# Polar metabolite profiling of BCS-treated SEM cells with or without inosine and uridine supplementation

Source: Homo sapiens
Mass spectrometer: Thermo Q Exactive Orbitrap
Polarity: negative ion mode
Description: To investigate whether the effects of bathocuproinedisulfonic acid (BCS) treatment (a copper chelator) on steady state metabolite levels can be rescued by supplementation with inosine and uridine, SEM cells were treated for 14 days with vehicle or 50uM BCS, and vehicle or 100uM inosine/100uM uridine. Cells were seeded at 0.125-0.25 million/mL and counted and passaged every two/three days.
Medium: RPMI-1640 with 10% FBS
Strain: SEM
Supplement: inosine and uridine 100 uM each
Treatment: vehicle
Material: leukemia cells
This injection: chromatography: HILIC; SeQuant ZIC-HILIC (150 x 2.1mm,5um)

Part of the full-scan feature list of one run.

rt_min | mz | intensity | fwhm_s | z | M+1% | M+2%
1.68 | 394.992 | 4.1e4 | 43 | - | - | -
1.70 | 124.005 | 5.0e4 | 23 | - | - | -
1.70 | 76.988 | 2.8e4 | 13 | - | - | -
1.70 | 169.015 | 2.6e4 | 50 | - | - | -
1.70 | 164.000 | 2.5e4 | 32 | - | - | -
1.70 | 225.150 | 2.0e4 | 6 | - | - | -
1.74 | 462.257 | 7.4e4 | 5 | - | - | -
1.76 | 865.508 | 2.6e5 | 9 | - | - | -
1.76 | 819.522 | 2.4e5 | 7 | - | - | -
1.76 | 913.583 | 2.0e5 | 7 | - | - | -
1.76 | 867.521 | 1.6e5 | 6 | - | - | -
1.76 | 708.147 | 1.0e5 | 4 | - | - | -
1.76 | 87.619 | 9.3e4 | 5 | - | - | -
1.76 | 121.001 | 6.2e4 | 20 | - | - | -
1.78 | 884.542 | 6.4e5 | 17 | - | - | -
1.78 | 857.524 | 2.0e5 | 8 | - | - | -
1.78 | 98.398 | 1.9e5 | 7 | - | - | -
1.78 | 864.574 | 1.8e5 | 5 | - | - | -
1.78 | 774.543 | 1.6e5 | 7 | - | - | -
1.78 | 473.282 | 1.5e5 | 6 | - | - | -
1.78 | 221.083 | 1.4e5 | 71 | - | - | -
1.78 | 353.216 | 1.0e5 | 5 | - | - | -
1.78 | 283.119 | 9.6e4 | 5 | - | - | -
1.78 | 465.305 | 9.6e4 | 5 | - | - | -
1.78 | 693.131 | 7.6e4 | 5 | - | - | -
1.78 | 325.165 | 6.8e4 | 8 | - | - | -
1.80 | 654.304 | 7.1e5 | 15 | - | - | -
1.80 | 484.305 | 3.3e5 | 13 | - | - | -
1.80 | 768.554 | 2.7e5 | 8 | - | - | -
1.80 | 813.552 | 2.2e5 | 6 | - | - | -
1.80 | 811.535 | 1.8e5 | 7 | - | - | -
1.82 | 337.205 | 2.9e5 | 7 | - | - | -
1.84 | 883.539 | 1.1e6 | 24 | - | - | -
1.84 | 151.982 | 7.4e5 | 5 | - | - | -
1.84 | 310.177 | 2.1e5 | 5 | - | - | -
1.86 | 441.252 | 5.0e5 | 18 | - | - | -
1.86 | 108.004 | 4.0e5 | 5 | - | - | -
1.86 | 106.996 | 3.3e5 | 8 | - | - | -
1.88 | 748.530 | 6.1e5 | 24 | - | - | -
1.88 | 94.226 | 4.9e5 | 5 | - | - | -
